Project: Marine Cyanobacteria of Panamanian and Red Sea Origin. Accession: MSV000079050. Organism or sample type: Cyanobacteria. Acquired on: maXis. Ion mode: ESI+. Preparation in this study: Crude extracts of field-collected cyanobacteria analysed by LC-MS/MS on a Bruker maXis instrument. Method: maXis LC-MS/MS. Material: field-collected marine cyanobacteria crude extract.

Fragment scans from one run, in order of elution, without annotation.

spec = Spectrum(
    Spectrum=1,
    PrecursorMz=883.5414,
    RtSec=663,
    mzs=[161.135, 188.119, 361.248, 376.194, 386.339, 499.345, 501.374, 529.302, 558.369, 563.358, 608.295, 637.288, 879.566, 880.590],
    intensities=[0.620, 0.610, 0.630, 0.620, 0.490, 0.560, 0.620, 0.650, 0.610, 0.550, 0.530, 0.440, 1.000, 0.770]
)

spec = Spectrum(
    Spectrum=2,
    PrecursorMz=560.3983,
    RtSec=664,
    mzs=[133.065, 151.075, 179.070, 181.121, 197.079, 239.092, 257.100, 279.079, 391.205, 451.230, 503.331, 558.375, 558.494, 560.391],
    intensities=[0.071, 0.244, 0.384, 0.131, 0.428, 0.095, 0.075, 0.099, 0.147, 0.129, 0.080, 0.338, 0.079, 1.000]
)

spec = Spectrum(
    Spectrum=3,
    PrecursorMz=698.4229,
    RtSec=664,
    mzs=[348.325, 374.342, 396.191, 397.188, 398.190, 399.197, 563.361, 624.365, 660.454, 677.496, 695.429, 696.546, 698.416],
    intensities=[0.041, 0.044, 0.455, 0.154, 0.118, 0.048, 0.032, 0.032, 0.036, 0.036, 0.039, 0.030, 1.000]
)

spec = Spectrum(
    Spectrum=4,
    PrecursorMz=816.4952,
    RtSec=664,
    mzs=[194.132, 286.178, 293.168, 298.185, 317.174, 332.183, 354.168, 372.177, 390.194, 539.261, 697.435, 700.403, 756.459, 758.485],
    intensities=[0.342, 0.439, 0.332, 0.484, 0.403, 0.357, 0.637, 0.347, 0.342, 0.408, 0.469, 0.423, 1.000, 0.362]
)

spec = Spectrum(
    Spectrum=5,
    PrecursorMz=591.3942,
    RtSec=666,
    mzs=[105.071, 173.135, 297.095, 311.233, 356.249, 367.134, 478.264, 479.264, 480.265, 571.452, 588.409, 588.520, 589.389, 591.386],
    intensities=[0.020, 0.027, 0.022, 0.020, 0.021, 0.022, 0.026, 0.135, 0.067, 0.021, 0.023, 0.025, 0.028, 1.000]
)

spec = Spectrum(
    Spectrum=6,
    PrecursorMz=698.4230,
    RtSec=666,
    mzs=[140.104, 141.813, 238.107, 272.166, 326.342, 378.183, 379.181, 396.189, 397.192, 398.189, 399.188, 515.253, 685.505, 698.415],
    intensities=[0.034, 0.036, 0.049, 0.034, 0.043, 0.039, 0.034, 0.537, 0.198, 0.164, 0.085, 0.032, 0.030, 1.000]
)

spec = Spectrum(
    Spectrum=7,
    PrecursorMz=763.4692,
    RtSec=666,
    mzs=[287.093, 500.394, 501.393, 531.292, 591.316, 592.323, 643.418, 703.431, 704.439, 760.489, 760.576, 761.495, 761.579, 763.460],
    intensities=[0.146, 0.188, 0.135, 0.277, 0.204, 0.224, 0.140, 0.288, 0.237, 0.635, 0.231, 0.469, 0.137, 1.000]
)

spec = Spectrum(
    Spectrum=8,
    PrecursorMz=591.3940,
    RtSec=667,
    mzs=[140.104, 151.110, 161.095, 247.149, 367.136, 461.249, 478.275, 479.261, 480.269, 481.275, 589.362, 589.431, 589.536, 591.386],
    intensities=[0.033, 0.026, 0.031, 0.024, 0.045, 0.026, 0.021, 0.139, 0.040, 0.023, 0.022, 0.030, 0.026, 1.000]
)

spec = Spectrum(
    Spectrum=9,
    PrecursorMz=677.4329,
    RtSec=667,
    mzs=[140.106, 158.117, 172.132, 279.087, 356.199, 374.208, 375.209, 393.149, 505.275, 565.295, 617.401, 674.461, 675.464, 677.424],
    intensities=[0.095, 0.072, 0.059, 0.055, 0.067, 0.134, 0.050, 0.051, 0.171, 0.090, 0.137, 0.081, 0.113, 1.000]
)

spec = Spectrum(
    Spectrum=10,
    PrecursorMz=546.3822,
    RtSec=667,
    mzs=[152.077, 165.087, 181.047, 222.111, 293.172, 294.179, 316.282, 391.277, 489.313, 543.389, 543.442, 544.373, 544.470, 546.376],
    intensities=[0.091, 0.073, 0.112, 0.158, 0.281, 0.127, 0.070, 0.154, 0.083, 0.151, 0.082, 0.091, 0.121, 1.000]
)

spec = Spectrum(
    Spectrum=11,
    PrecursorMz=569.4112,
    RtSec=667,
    mzs=[161.060, 163.076, 179.072, 181.049, 181.087, 207.065, 223.092, 235.058, 253.070, 254.072, 271.078, 309.135, 327.145, 566.379],
    intensities=[0.113, 0.297, 0.168, 0.360, 0.135, 0.310, 0.153, 0.133, 1.000, 0.276, 0.159, 0.271, 0.264, 0.118]
)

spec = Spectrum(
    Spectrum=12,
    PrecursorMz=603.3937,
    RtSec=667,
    mzs=[187.113, 233.117, 431.242, 459.220, 491.257, 543.371, 544.374, 547.269, 548.276, 579.313, 600.419, 601.452, 601.539, 603.388],
    intensities=[0.129, 0.216, 0.136, 0.119, 0.172, 0.239, 0.123, 0.288, 0.138, 0.117, 0.130, 0.239, 0.120, 1.000]
)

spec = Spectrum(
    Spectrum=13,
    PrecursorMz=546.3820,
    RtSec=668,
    mzs=[133.102, 165.091, 183.063, 197.072, 199.091, 222.111, 266.141, 279.161, 293.170, 531.313, 544.369, 544.398, 544.477, 546.374],
    intensities=[0.129, 0.189, 0.116, 0.102, 0.097, 0.124, 0.101, 0.115, 0.485, 0.111, 0.152, 0.097, 0.143, 1.000]
)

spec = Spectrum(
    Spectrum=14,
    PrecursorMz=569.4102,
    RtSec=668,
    mzs=[135.077, 161.059, 163.075, 181.048, 181.086, 207.065, 209.081, 235.059, 253.070, 254.076, 271.080, 309.135, 327.144, 566.364],
    intensities=[0.117, 0.203, 0.268, 0.390, 0.120, 0.232, 0.153, 0.171, 1.000, 0.132, 0.207, 0.170, 0.229, 0.141]
)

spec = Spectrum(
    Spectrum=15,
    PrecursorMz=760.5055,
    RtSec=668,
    mzs=[236.148, 259.099, 323.114, 531.289, 588.338, 589.362, 591.310, 643.410, 647.455, 651.360, 700.467, 703.437, 757.502, 758.495],
    intensities=[0.265, 0.318, 0.414, 0.425, 0.301, 0.270, 0.591, 0.397, 0.420, 0.307, 0.470, 0.656, 1.000, 0.558]
)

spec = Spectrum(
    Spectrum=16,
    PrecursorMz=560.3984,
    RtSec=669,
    mzs=[151.075, 179.070, 197.080, 208.133, 236.126, 276.118, 334.127, 446.251, 447.256, 448.265, 449.264, 558.377, 558.512, 560.392],
    intensities=[0.054, 0.076, 0.078, 0.047, 0.042, 0.042, 0.045, 0.069, 0.045, 0.077, 0.043, 1.000, 0.029, 0.890]
)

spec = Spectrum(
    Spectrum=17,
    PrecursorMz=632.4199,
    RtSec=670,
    mzs=[161.126, 179.111, 183.132, 205.123, 248.128, 249.128, 266.139, 267.137, 285.156, 293.172, 319.190, 569.421, 630.423, 632.413],
    intensities=[0.092, 0.071, 0.071, 0.088, 0.259, 0.081, 0.153, 0.121, 0.073, 0.313, 0.090, 0.103, 0.079, 1.000]
)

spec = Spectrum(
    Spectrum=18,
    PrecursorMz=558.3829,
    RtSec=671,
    mzs=[179.071, 181.121, 197.081, 208.133, 218.119, 236.129, 254.135, 334.128, 336.146, 388.249, 446.252, 448.268, 500.373, 558.377],
    intensities=[0.054, 0.042, 0.096, 0.073, 0.048, 0.082, 0.051, 0.044, 0.044, 0.070, 0.212, 0.125, 0.066, 1.000]
)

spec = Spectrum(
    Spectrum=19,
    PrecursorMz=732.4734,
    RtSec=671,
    mzs=[242.153, 249.113, 260.161, 288.162, 300.157, 306.170, 346.165, 612.424, 672.443, 674.413, 675.429, 730.448, 730.573, 732.466],
    intensities=[0.089, 0.092, 0.078, 0.095, 0.117, 0.182, 0.082, 0.109, 0.119, 0.248, 0.079, 0.644, 0.112, 1.000]
)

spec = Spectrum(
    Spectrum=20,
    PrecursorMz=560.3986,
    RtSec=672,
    mzs=[179.070, 190.124, 197.081, 208.133, 236.129, 254.139, 305.171, 334.126, 388.246, 446.255, 448.267, 500.371, 558.376, 560.392],
    intensities=[0.211, 0.156, 0.250, 0.089, 0.119, 0.094, 0.107, 0.125, 0.300, 0.241, 0.128, 0.144, 0.743, 1.000]
)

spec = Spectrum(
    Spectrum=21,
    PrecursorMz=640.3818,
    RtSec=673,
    mzs=[140.107, 149.099, 162.093, 169.121, 205.123, 278.137, 280.154, 340.179, 365.194, 477.317, 478.323, 532.293, 600.346, 640.373],
    intensities=[0.078, 0.090, 0.081, 0.076, 0.088, 0.180, 0.292, 0.197, 0.080, 0.269, 0.077, 0.094, 0.089, 1.000]
)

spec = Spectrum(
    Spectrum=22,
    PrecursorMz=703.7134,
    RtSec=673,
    mzs=[198.182, 252.195, 254.265, 255.244, 315.212, 340.165, 352.358, 353.359, 354.366, 361.212, 438.281, 642.545, 701.484, 701.541],
    intensities=[0.028, 0.031, 0.028, 0.027, 0.027, 0.027, 1.000, 0.340, 0.094, 0.032, 0.029, 0.029, 0.029, 0.042]
)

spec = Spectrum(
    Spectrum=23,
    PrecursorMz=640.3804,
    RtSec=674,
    mzs=[216.138, 244.134, 280.155, 298.164, 302.211, 340.169, 362.186, 364.169, 365.193, 477.320, 478.315, 564.427, 584.388, 640.373],
    intensities=[0.184, 0.097, 0.257, 0.150, 0.109, 0.167, 0.107, 0.121, 0.218, 0.402, 0.126, 0.111, 0.110, 1.000]
)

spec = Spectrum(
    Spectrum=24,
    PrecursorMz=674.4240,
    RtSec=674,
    mzs=[217.100, 297.092, 353.158, 396.191, 397.196, 398.189, 483.291, 505.274, 565.301, 617.404, 618.402, 671.449, 672.447, 674.415],
    intensities=[0.076, 0.095, 0.104, 0.377, 0.123, 0.119, 0.081, 0.210, 0.099, 0.167, 0.087, 0.084, 0.142, 1.000]
)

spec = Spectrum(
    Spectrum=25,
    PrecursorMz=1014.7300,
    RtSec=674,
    mzs=[197.083, 254.137, 477.319, 478.322, 479.327, 500.367, 558.376, 559.379, 560.392, 561.395, 562.396, 563.355, 564.360, 565.365],
    intensities=[0.030, 0.030, 0.230, 0.084, 0.031, 0.036, 0.184, 0.084, 1.000, 0.429, 0.058, 0.222, 0.067, 0.033]
)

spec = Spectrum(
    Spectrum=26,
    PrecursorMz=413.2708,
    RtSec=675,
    mzs=[105.070, 122.096, 135.118, 154.085, 159.117, 161.133, 169.112, 217.157, 237.131, 301.145, 395.333, 410.374, 411.342, 413.267],
    intensities=[0.070, 0.038, 0.036, 0.047, 0.032, 0.046, 0.052, 0.031, 0.044, 0.034, 0.069, 0.033, 0.149, 1.000]
)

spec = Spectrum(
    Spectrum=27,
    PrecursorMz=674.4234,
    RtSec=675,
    mzs=[140.108, 207.100, 279.086, 396.191, 397.194, 398.189, 399.197, 505.276, 561.335, 617.401, 618.407, 671.474, 672.444, 674.415],
    intensities=[0.068, 0.060, 0.093, 0.444, 0.116, 0.172, 0.083, 0.100, 0.068, 0.149, 0.078, 0.082, 0.070, 1.000]
)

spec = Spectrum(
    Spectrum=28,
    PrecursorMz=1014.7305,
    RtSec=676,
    mzs=[197.079, 254.140, 477.319, 478.321, 500.375, 501.374, 558.377, 559.381, 560.391, 561.395, 562.397, 563.355, 564.356, 565.370],
    intensities=[0.015, 0.017, 0.160, 0.051, 0.040, 0.024, 0.202, 0.086, 1.000, 0.396, 0.086, 0.075, 0.035, 0.020]
)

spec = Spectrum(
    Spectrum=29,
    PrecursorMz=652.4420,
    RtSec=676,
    mzs=[123.080, 140.107, 158.117, 172.134, 190.144, 246.151, 279.087, 297.092, 356.192, 374.210, 375.213, 376.208, 559.272, 649.391],
    intensities=[0.171, 0.580, 0.432, 0.298, 0.382, 0.210, 0.259, 0.233, 0.514, 1.000, 0.258, 0.356, 0.219, 0.309]
)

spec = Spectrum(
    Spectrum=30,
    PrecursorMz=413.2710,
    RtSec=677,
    mzs=[105.074, 109.100, 159.113, 161.127, 171.004, 177.153, 201.130, 253.198, 301.144, 302.145, 397.353, 411.303, 411.341, 413.266],
    intensities=[0.022, 0.023, 0.020, 0.024, 0.041, 0.022, 0.033, 0.019, 0.041, 0.034, 0.024, 0.025, 0.067, 1.000]
)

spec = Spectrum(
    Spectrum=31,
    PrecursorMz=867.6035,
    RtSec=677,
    mzs=[153.054, 171.064, 172.071, 305.170, 365.195, 413.272, 474.354, 475.358, 477.319, 478.322, 479.328, 483.346, 593.270, 865.620],
    intensities=[0.050, 0.056, 0.028, 0.021, 0.021, 0.030, 0.144, 0.062, 1.000, 0.397, 0.102, 0.028, 0.029, 0.079]
)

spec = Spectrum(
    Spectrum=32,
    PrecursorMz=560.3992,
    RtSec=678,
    mzs=[163.112, 190.123, 208.133, 236.129, 254.139, 305.172, 388.247, 389.249, 448.267, 500.371, 501.374, 557.434, 558.375, 560.393],
    intensities=[0.039, 0.035, 0.053, 0.121, 0.047, 0.086, 0.126, 0.054, 0.115, 0.099, 0.047, 0.039, 0.115, 1.000]
)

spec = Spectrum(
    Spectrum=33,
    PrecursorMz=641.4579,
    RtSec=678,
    mzs=[171.063, 260.125, 262.144, 269.152, 365.194, 423.285, 424.290, 477.318, 478.320, 577.449, 578.456, 638.480, 639.445, 639.483],
    intensities=[0.202, 0.194, 0.192, 0.265, 0.265, 0.195, 0.302, 1.000, 0.596, 0.224, 0.215, 0.232, 0.259, 0.336]
)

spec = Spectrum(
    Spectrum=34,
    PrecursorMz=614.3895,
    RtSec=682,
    mzs=[149.022, 235.029, 263.056, 291.089, 300.999, 319.010, 321.007, 326.981, 344.991, 457.112, 569.239, 570.243, 571.237, 614.384],
    intensities=[0.379, 0.295, 0.369, 0.473, 0.628, 0.428, 0.278, 0.230, 0.613, 0.580, 0.511, 0.206, 0.235, 1.000]
)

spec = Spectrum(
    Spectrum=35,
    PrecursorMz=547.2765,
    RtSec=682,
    mzs=[160.115, 459.216, 473.194, 474.190, 475.214, 476.225, 476.261, 477.255, 504.254, 516.252, 517.258, 521.296, 545.460, 547.271],
    intensities=[0.049, 0.042, 0.121, 0.049, 0.045, 0.094, 0.101, 0.070, 0.136, 0.070, 0.072, 0.060, 0.054, 1.000]
)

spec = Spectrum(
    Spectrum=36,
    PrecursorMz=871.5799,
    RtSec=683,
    mzs=[413.266, 414.270, 477.318, 478.322, 479.326, 483.343, 484.349, 485.353, 533.255, 534.253, 592.265, 593.274, 594.276, 871.571],
    intensities=[0.198, 0.103, 0.568, 0.406, 0.211, 1.000, 0.221, 0.099, 0.209, 0.092, 0.133, 0.306, 0.107, 0.366]
)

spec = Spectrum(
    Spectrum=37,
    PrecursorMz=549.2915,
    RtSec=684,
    mzs=[434.247, 435.254, 436.256, 447.217, 448.222, 461.233, 473.195, 476.222, 517.257, 520.244, 521.289, 522.295, 547.271, 549.286],
    intensities=[0.051, 0.098, 0.043, 0.127, 0.039, 0.036, 0.065, 0.037, 0.061, 0.044, 0.181, 0.050, 0.358, 1.000]
)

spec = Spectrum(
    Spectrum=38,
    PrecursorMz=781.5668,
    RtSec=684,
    mzs=[171.005, 189.013, 279.157, 280.153, 301.141, 391.283, 392.287, 393.293, 413.266, 414.269, 415.273, 416.274, 777.567, 778.571],
    intensities=[0.023, 0.044, 0.027, 0.016, 0.114, 0.767, 0.198, 0.063, 1.000, 0.197, 0.053, 0.021, 0.030, 0.021]
)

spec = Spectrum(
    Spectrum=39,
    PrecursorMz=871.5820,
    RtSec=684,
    mzs=[149.020, 413.265, 414.272, 477.318, 478.321, 479.322, 483.344, 484.349, 533.255, 592.264, 593.275, 594.275, 681.393, 871.572],
    intensities=[0.095, 0.403, 0.102, 1.000, 0.635, 0.167, 0.682, 0.165, 0.214, 0.287, 0.348, 0.105, 0.085, 0.417]
)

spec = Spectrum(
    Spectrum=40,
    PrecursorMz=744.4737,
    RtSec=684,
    mzs=[255.136, 255.156, 272.164, 273.152, 282.150, 300.163, 318.169, 319.174, 320.201, 352.234, 379.212, 684.445, 685.457, 744.466],
    intensities=[0.057, 0.061, 0.097, 0.059, 0.058, 0.086, 0.113, 0.053, 0.078, 0.201, 0.066, 0.119, 0.077, 1.000]
)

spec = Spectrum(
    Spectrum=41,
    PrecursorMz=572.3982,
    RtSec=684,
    mzs=[177.090, 202.123, 204.138, 220.133, 248.127, 266.139, 292.155, 400.250, 401.243, 427.295, 460.262, 461.277, 512.371, 572.392],
    intensities=[0.098, 0.210, 0.065, 0.068, 0.146, 0.170, 0.095, 0.091, 0.087, 0.063, 0.073, 0.079, 0.092, 1.000]
)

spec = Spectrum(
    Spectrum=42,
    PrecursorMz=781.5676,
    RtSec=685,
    mzs=[279.156, 301.142, 302.145, 391.284, 392.287, 393.289, 413.268, 414.272, 415.271],
    intensities=[0.027, 0.074, 0.014, 0.740, 0.181, 0.026, 1.000, 0.234, 0.035]
)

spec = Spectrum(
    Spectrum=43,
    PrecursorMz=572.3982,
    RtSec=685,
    mzs=[175.110, 177.091, 202.121, 220.134, 248.129, 249.128, 266.140, 288.118, 317.170, 400.245, 460.271, 512.370, 569.429, 572.393],
    intensities=[0.034, 0.040, 0.066, 0.042, 0.111, 0.037, 0.078, 0.045, 0.033, 0.076, 0.103, 0.059, 0.049, 1.000]
)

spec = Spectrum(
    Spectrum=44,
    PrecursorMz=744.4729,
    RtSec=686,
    mzs=[254.155, 300.162, 318.170, 336.184, 374.212, 379.225, 491.351, 572.321, 624.429, 625.443, 663.493, 684.447, 685.469, 744.465],
    intensities=[0.111, 0.089, 0.148, 0.131, 0.135, 0.136, 0.093, 0.113, 0.091, 0.106, 0.095, 0.097, 0.197, 1.000]
)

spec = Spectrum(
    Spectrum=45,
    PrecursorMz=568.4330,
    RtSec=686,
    mzs=[175.111, 202.124, 248.127, 249.132, 266.140, 288.121, 348.143, 378.265, 379.270, 400.248, 460.270, 476.368, 512.367, 568.427],
    intensities=[0.220, 0.719, 0.775, 0.225, 1.000, 0.239, 0.225, 0.311, 0.198, 0.435, 0.291, 0.363, 0.277, 0.747]
)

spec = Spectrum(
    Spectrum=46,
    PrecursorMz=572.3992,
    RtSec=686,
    mzs=[175.112, 202.124, 220.134, 248.128, 266.141, 288.121, 348.141, 400.247, 401.250, 460.269, 461.271, 512.373, 513.376, 572.395],
    intensities=[0.039, 0.159, 0.036, 0.169, 0.059, 0.046, 0.052, 0.139, 0.042, 0.126, 0.041, 0.080, 0.036, 1.000]
)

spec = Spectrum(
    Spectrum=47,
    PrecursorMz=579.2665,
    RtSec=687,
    mzs=[203.143, 420.232, 421.239, 503.246, 504.248, 505.237, 507.275, 508.280, 535.273, 536.275, 537.282, 551.266, 577.371, 579.262],
    intensities=[0.031, 0.100, 0.065, 0.369, 0.144, 0.033, 0.066, 0.037, 0.177, 0.103, 0.033, 0.064, 0.055, 1.000]
)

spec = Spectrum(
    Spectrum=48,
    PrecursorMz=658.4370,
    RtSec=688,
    mzs=[228.138, 246.148, 247.134, 256.135, 274.144, 292.156, 374.158, 426.266, 486.282, 487.283, 546.308, 598.405, 599.413, 658.431],
    intensities=[0.074, 0.110, 0.051, 0.056, 0.109, 0.131, 0.054, 0.061, 0.111, 0.046, 0.056, 0.137, 0.057, 1.000]
)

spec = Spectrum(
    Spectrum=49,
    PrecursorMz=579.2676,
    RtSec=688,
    mzs=[133.065, 203.144, 420.232, 421.238, 492.212, 503.244, 504.247, 507.275, 508.275, 535.271, 536.273, 551.266, 552.269, 579.261],
    intensities=[0.024, 0.026, 0.070, 0.058, 0.031, 0.363, 0.134, 0.029, 0.032, 0.180, 0.105, 0.064, 0.028, 1.000]
)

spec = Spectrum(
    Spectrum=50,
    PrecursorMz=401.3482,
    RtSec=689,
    mzs=[105.069, 127.146, 133.103, 135.084, 147.118, 149.021, 151.150, 163.112, 175.109, 325.279, 383.328, 384.339, 399.301, 401.343],
    intensities=[0.181, 0.136, 0.158, 0.271, 0.120, 0.305, 0.118, 0.136, 0.126, 0.198, 0.715, 0.305, 0.132, 1.000]
)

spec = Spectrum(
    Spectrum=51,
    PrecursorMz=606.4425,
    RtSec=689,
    mzs=[189.127, 190.125, 217.123, 235.131, 258.148, 266.136, 276.157, 322.165, 336.182, 338.181, 364.173, 434.292, 604.428, 606.435],
    intensities=[0.172, 0.148, 0.191, 0.088, 0.089, 0.143, 0.250, 0.135, 0.106, 0.096, 0.092, 0.088, 0.159, 1.000]
)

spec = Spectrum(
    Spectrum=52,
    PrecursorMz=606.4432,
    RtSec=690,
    mzs=[175.110, 188.144, 197.086, 217.125, 258.148, 266.137, 276.160, 304.155, 322.163, 336.181, 434.296, 494.309, 604.416, 606.436],
    intensities=[0.110, 0.093, 0.075, 0.262, 0.213, 0.095, 0.436, 0.118, 0.117, 0.151, 0.107, 0.078, 0.109, 1.000]
)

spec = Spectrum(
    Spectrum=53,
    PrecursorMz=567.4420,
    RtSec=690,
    mzs=[174.125, 175.112, 202.123, 220.131, 248.129, 249.130, 266.139, 267.145, 281.140, 302.048, 378.264, 400.246, 460.271, 526.293],
    intensities=[0.155, 0.172, 0.385, 0.162, 0.756, 0.106, 1.000, 0.188, 0.089, 0.089, 0.285, 0.163, 0.089, 0.088]
)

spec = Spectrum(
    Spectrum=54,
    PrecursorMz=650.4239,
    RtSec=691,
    mzs=[235.130, 312.327, 313.328, 396.193, 397.195, 398.189, 416.320, 448.299, 476.337, 634.421, 636.420, 647.419, 648.424, 650.418],
    intensities=[0.055, 0.297, 0.077, 0.358, 0.115, 0.158, 0.062, 0.090, 0.083, 0.156, 0.077, 0.110, 0.075, 1.000]
)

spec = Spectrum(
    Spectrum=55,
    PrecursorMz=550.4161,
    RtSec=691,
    mzs=[147.116, 197.129, 202.124, 220.134, 225.123, 243.133, 248.130, 249.132, 266.139, 267.144, 337.251, 378.262, 547.415, 548.399],
    intensities=[0.112, 0.166, 0.514, 0.111, 0.351, 0.142, 0.801, 0.131, 1.000, 0.210, 0.222, 0.161, 0.105, 0.161]
)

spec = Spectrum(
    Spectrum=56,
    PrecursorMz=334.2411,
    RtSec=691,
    mzs=[93.073, 113.131, 135.115, 149.138, 168.979, 212.205, 223.205, 240.262, 282.282, 296.289, 296.334, 303.308, 321.315, 332.334],
    intensities=[0.201, 0.191, 0.214, 0.217, 0.214, 0.288, 0.243, 0.294, 0.194, 0.233, 0.210, 0.608, 0.854, 1.000]
)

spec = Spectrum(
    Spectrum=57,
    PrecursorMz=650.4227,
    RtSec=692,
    mzs=[312.327, 313.330, 378.180, 396.192, 397.195, 398.190, 416.311, 448.297, 476.335, 477.337, 634.422, 635.421, 647.426, 650.416],
    intensities=[0.161, 0.038, 0.057, 0.725, 0.117, 0.215, 0.051, 0.041, 0.103, 0.091, 0.093, 0.037, 0.051, 1.000]
)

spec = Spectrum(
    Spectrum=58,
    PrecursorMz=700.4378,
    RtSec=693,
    mzs=[118.847, 187.084, 289.061, 325.092, 396.192, 397.191, 398.190, 399.204, 486.351, 531.291, 563.502, 643.421, 697.485, 700.430],
    intensities=[0.049, 0.051, 0.064, 0.095, 0.442, 0.146, 0.177, 0.065, 0.076, 0.054, 0.049, 0.051, 0.090, 1.000]
)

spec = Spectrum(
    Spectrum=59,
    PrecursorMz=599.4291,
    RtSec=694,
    mzs=[119.087, 165.087, 311.153, 311.199, 345.202, 346.204, 427.343, 489.162, 512.358, 547.516, 596.501, 597.308, 597.400, 599.424],
    intensities=[0.067, 0.071, 0.096, 0.070, 0.172, 0.137, 0.070, 0.099, 0.073, 0.072, 0.108, 0.115, 0.130, 1.000]
)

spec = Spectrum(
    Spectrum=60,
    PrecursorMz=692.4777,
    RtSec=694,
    mzs=[182.086, 228.089, 285.113, 308.152, 450.287, 486.317, 487.315, 580.342, 632.448, 689.400, 689.495, 690.403, 690.503, 692.469],
    intensities=[0.107, 0.130, 0.111, 0.141, 0.145, 0.112, 0.172, 0.146, 0.152, 0.103, 0.251, 0.253, 0.169, 1.000]
)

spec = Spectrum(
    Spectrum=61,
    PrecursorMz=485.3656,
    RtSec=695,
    mzs=[105.072, 134.096, 135.082, 215.182, 219.062, 227.090, 249.197, 265.064, 374.234, 400.319, 441.292, 442.299, 483.354, 485.362],
    intensities=[0.013, 0.024, 0.017, 0.017, 0.051, 0.017, 0.019, 0.016, 0.035, 0.033, 0.016, 0.023, 0.029, 1.000]
)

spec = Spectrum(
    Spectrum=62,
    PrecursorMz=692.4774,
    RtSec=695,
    mzs=[200.095, 228.085, 390.262, 450.279, 498.340, 520.328, 521.329, 580.345, 581.337, 632.446, 633.453, 689.503, 690.399, 692.469],
    intensities=[0.055, 0.061, 0.055, 0.057, 0.053, 0.116, 0.056, 0.065, 0.091, 0.245, 0.070, 0.064, 0.121, 1.000]
)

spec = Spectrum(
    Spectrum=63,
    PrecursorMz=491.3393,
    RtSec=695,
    mzs=[187.111, 265.064, 303.206, 377.198, 380.227, 463.374, 475.363, 488.374, 489.297, 489.365, 489.415, 491.335],
    intensities=[0.076, 0.173, 0.072, 0.060, 0.069, 0.076, 0.076, 0.119, 0.089, 0.129, 0.056, 1.000]
)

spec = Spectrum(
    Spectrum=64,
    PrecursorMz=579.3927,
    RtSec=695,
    mzs=[117.067, 163.118, 177.109, 218.150, 274.192, 311.288, 413.273, 467.270, 468.266, 526.401, 577.369, 577.452, 577.534, 579.387],
    intensities=[0.095, 0.087, 0.152, 0.097, 0.087, 0.116, 0.105, 0.145, 0.112, 0.086, 0.690, 0.130, 0.226, 1.000]
)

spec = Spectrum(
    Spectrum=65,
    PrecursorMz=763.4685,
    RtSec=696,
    mzs=[236.148, 265.105, 281.101, 283.117, 287.086, 323.112, 500.393, 703.445, 705.435, 759.567, 760.497, 760.583, 761.498, 763.457],
    intensities=[0.091, 0.161, 0.083, 0.107, 0.110, 0.194, 0.159, 0.095, 0.087, 0.188, 0.147, 0.189, 0.114, 1.000]
)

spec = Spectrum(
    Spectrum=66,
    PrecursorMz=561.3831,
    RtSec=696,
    mzs=[123.103, 175.109, 177.168, 187.148, 237.109, 305.218, 362.304, 404.272, 557.423, 558.441, 559.398, 559.443, 559.486, 561.375],
    intensities=[0.074, 0.143, 0.068, 0.080, 0.154, 0.087, 0.222, 0.102, 0.096, 0.410, 0.104, 0.138, 0.157, 1.000]
)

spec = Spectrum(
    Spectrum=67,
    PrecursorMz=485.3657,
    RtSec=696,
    mzs=[105.071, 134.098, 149.057, 195.063, 206.130, 213.071, 219.062, 227.089, 232.099, 257.044, 441.295, 442.304, 483.359, 485.360],
    intensities=[0.027, 0.015, 0.014, 0.016, 0.012, 0.012, 0.023, 0.011, 0.011, 0.011, 0.030, 0.024, 0.021, 1.000]
)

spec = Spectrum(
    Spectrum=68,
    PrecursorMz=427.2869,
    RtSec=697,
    mzs=[173.135, 187.149, 241.198, 259.181, 301.145, 325.248, 408.422, 409.356, 425.282, 425.362, 427.281],
    intensities=[0.039, 0.048, 0.031, 0.046, 0.062, 0.033, 0.032, 0.062, 0.029, 0.099, 1.000]
)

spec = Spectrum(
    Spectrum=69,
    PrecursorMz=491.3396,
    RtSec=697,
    mzs=[137.058, 149.061, 153.114, 221.142, 227.213, 239.145, 267.080, 379.212, 413.242, 471.446, 488.354, 489.310, 489.375, 491.334],
    intensities=[0.038, 0.048, 0.047, 0.045, 0.066, 0.054, 0.036, 0.032, 0.047, 0.032, 0.053, 0.047, 0.061, 1.000]
)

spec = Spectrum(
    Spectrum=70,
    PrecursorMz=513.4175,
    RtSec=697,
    mzs=[135.082, 165.091, 198.131, 256.241, 261.231, 271.160, 309.909, 317.205, 413.262, 509.446, 510.506, 511.363, 511.463, 513.412],
    intensities=[0.018, 0.020, 0.024, 0.027, 0.021, 0.022, 0.022, 0.023, 0.038, 0.023, 0.020, 0.147, 0.035, 1.000]
)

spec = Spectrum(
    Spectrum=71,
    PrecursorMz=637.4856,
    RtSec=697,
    mzs=[223.143, 251.140, 269.149, 307.201, 311.160, 363.261, 381.274, 423.284, 441.297, 465.331, 561.279, 577.455, 578.459, 635.322],
    intensities=[0.835, 0.392, 0.492, 0.226, 0.207, 0.219, 0.415, 0.688, 0.302, 0.233, 0.227, 0.755, 0.365, 1.000]
)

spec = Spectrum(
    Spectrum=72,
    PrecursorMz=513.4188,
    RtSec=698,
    mzs=[93.068, 188.129, 275.282, 413.269, 414.271, 422.225, 440.773, 511.248, 511.361, 511.463, 511.514, 513.413],
    intensities=[0.018, 0.013, 0.014, 0.020, 0.011, 0.014, 0.014, 0.015, 0.210, 0.031, 0.017, 1.000]
)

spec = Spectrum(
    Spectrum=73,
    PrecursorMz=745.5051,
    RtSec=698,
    mzs=[277.155, 295.164, 300.160, 379.223, 399.230, 439.244, 491.348, 492.349, 603.473, 633.359, 663.487, 685.475, 686.482, 745.497],
    intensities=[0.072, 0.080, 0.103, 0.091, 0.071, 0.096, 0.100, 0.070, 0.063, 0.061, 0.098, 0.187, 0.113, 1.000]
)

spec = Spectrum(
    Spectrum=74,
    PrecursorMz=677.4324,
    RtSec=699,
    mzs=[233.080, 251.094, 279.086, 297.097, 396.190, 398.188, 505.271, 561.343, 617.405, 618.402, 674.415, 674.458, 675.469, 677.426],
    intensities=[0.067, 0.101, 0.123, 0.062, 0.225, 0.089, 0.073, 0.069, 0.096, 0.083, 0.054, 0.062, 0.077, 1.000]
)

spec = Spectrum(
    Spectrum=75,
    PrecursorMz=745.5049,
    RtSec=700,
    mzs=[233.118, 250.162, 277.153, 379.222, 399.223, 407.291, 491.350, 529.352, 663.494, 664.498, 685.478, 686.480, 743.393, 745.496],
    intensities=[0.061, 0.062, 0.086, 0.109, 0.059, 0.066, 0.069, 0.071, 0.126, 0.091, 0.230, 0.142, 0.062, 1.000]
)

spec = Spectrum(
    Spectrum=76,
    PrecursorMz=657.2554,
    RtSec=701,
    mzs=[158.118, 172.130, 223.144, 269.148, 374.210, 487.313, 569.229, 579.216, 581.214, 599.438, 607.210, 639.236, 654.447, 657.247],
    intensities=[0.135, 0.129, 0.138, 0.141, 0.117, 0.110, 0.125, 0.281, 0.195, 0.157, 0.298, 0.135, 0.117, 1.000]
)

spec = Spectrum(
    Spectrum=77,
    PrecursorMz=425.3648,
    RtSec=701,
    mzs=[105.068, 170.157, 171.126, 197.134, 198.185, 209.234, 229.158, 422.319, 423.286, 425.361],
    intensities=[0.019, 0.014, 0.019, 0.016, 0.019, 0.020, 0.015, 0.014, 0.014, 1.000]
)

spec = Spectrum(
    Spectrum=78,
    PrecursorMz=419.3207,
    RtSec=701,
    mzs=[121.027, 125.060, 127.148, 149.023, 150.027, 151.094, 167.035, 203.095, 275.165, 293.175, 294.182, 403.360, 417.322, 419.318],
    intensities=[0.059, 0.036, 0.126, 1.000, 0.103, 0.064, 0.161, 0.035, 0.101, 0.153, 0.043, 0.037, 0.047, 0.139]
)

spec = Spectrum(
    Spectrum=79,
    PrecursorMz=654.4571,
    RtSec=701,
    mzs=[140.107, 158.117, 172.132, 190.141, 356.197, 374.208, 375.212, 376.206, 409.220, 486.354, 579.215, 607.213, 639.231, 654.449],
    intensities=[0.347, 0.577, 0.581, 0.226, 0.537, 0.881, 0.312, 0.226, 0.301, 0.244, 0.844, 0.518, 0.426, 1.000]
)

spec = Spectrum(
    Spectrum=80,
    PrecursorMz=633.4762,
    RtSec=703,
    mzs=[107.090, 223.145, 250.253, 269.149, 441.295, 521.302, 577.455, 578.452, 593.260, 594.275, 630.442, 630.569, 631.431, 633.468],
    intensities=[0.050, 0.076, 0.051, 0.114, 0.051, 0.066, 0.238, 0.066, 0.055, 0.053, 0.127, 0.050, 0.145, 1.000]
)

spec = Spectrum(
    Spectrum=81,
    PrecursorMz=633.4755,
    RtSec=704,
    mzs=[142.061, 189.097, 223.145, 335.195, 407.164, 522.309, 561.273, 562.281, 577.458, 587.423, 630.442, 631.349, 631.424, 633.468],
    intensities=[0.046, 0.044, 0.058, 0.042, 0.045, 0.046, 0.054, 0.056, 0.046, 0.052, 0.087, 0.038, 0.099, 1.000]
)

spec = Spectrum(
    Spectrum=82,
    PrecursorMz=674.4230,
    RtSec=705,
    mzs=[193.087, 237.074, 239.091, 279.087, 305.172, 370.232, 396.190, 600.372, 617.404, 656.402, 657.411, 658.403, 672.441, 674.418],
    intensities=[0.039, 0.053, 0.054, 0.056, 0.037, 0.040, 0.052, 0.040, 0.060, 0.124, 0.115, 0.085, 0.049, 1.000]
)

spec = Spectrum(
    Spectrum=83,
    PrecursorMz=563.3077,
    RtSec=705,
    mzs=[434.246, 435.256, 436.255, 447.219, 461.233, 507.272, 517.260, 534.264, 535.270, 536.284, 560.396, 561.285, 561.394, 563.301],
    intensities=[0.044, 0.099, 0.046, 0.065, 0.052, 0.050, 0.042, 0.047, 0.100, 0.060, 0.069, 0.049, 0.061, 1.000]
)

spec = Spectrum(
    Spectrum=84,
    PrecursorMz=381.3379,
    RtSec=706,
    mzs=[95.084, 123.113, 137.140, 161.129, 183.118, 253.081, 367.331, 378.379, 379.205, 379.311, 379.378, 381.333],
    intensities=[0.063, 0.044, 0.048, 0.090, 0.067, 0.045, 0.051, 0.202, 0.043, 0.062, 0.151, 1.000]
)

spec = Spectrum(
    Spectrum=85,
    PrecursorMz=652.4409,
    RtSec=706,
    mzs=[123.080, 155.105, 282.127, 416.316, 448.296, 449.302, 450.292, 476.338, 477.340, 607.210, 634.423, 635.424, 636.422, 652.434],
    intensities=[0.145, 0.142, 0.103, 0.125, 0.231, 0.101, 0.102, 0.366, 0.111, 0.096, 0.610, 0.282, 0.256, 1.000]
)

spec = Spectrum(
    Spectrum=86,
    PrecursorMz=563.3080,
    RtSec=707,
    mzs=[173.132, 419.229, 434.248, 435.251, 447.222, 448.224, 507.272, 517.253, 534.259, 535.267, 535.301, 536.313, 560.401, 561.396],
    intensities=[0.224, 0.227, 0.236, 0.728, 0.368, 0.272, 0.540, 0.252, 0.427, 1.000, 0.970, 0.620, 0.313, 0.518]
)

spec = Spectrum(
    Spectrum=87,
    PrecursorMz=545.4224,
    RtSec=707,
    mzs=[102.061, 124.086, 125.089, 128.110, 137.100, 175.109, 293.133, 442.313, 447.396, 527.410, 542.403, 543.388, 543.440, 545.417],
    intensities=[0.074, 0.148, 0.101, 0.085, 0.083, 0.070, 0.093, 0.083, 0.070, 0.081, 0.073, 0.172, 0.116, 1.000]
)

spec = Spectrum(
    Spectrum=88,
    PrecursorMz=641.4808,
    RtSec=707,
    mzs=[95.047, 140.106, 225.126, 372.228, 389.259, 390.245, 434.815, 435.844, 443.300, 581.456, 582.456, 638.414, 639.418, 641.473],
    intensities=[0.084, 0.252, 0.093, 0.082, 0.104, 0.100, 0.081, 0.081, 0.082, 0.223, 0.147, 0.126, 0.137, 1.000]
)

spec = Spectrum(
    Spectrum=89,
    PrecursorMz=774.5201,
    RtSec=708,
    mzs=[231.102, 249.111, 277.106, 295.119, 334.160, 336.168, 351.182, 524.353, 602.366, 713.463, 714.486, 717.441, 772.500, 774.511],
    intensities=[0.088, 0.113, 0.206, 0.137, 0.253, 0.110, 0.089, 0.092, 0.078, 0.075, 0.155, 0.089, 0.300, 1.000]
)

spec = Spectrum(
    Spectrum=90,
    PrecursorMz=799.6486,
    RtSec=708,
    mzs=[196.124, 291.135, 303.165, 381.334, 382.337, 383.337, 384.179, 441.298, 442.294, 531.235, 562.429, 626.355, 628.407, 745.466],
    intensities=[0.035, 0.038, 0.036, 1.000, 0.162, 0.055, 0.034, 0.160, 0.038, 0.036, 0.037, 0.037, 0.035, 0.051]
)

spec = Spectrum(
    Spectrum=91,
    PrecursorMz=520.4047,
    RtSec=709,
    mzs=[135.075, 149.096, 190.124, 191.105, 209.116, 250.143, 251.149, 278.142, 279.141, 296.150, 397.281, 397.309, 409.288, 520.400],
    intensities=[0.061, 0.053, 0.091, 0.177, 0.063, 0.289, 0.064, 0.127, 0.058, 0.100, 0.051, 0.054, 0.053, 1.000]
)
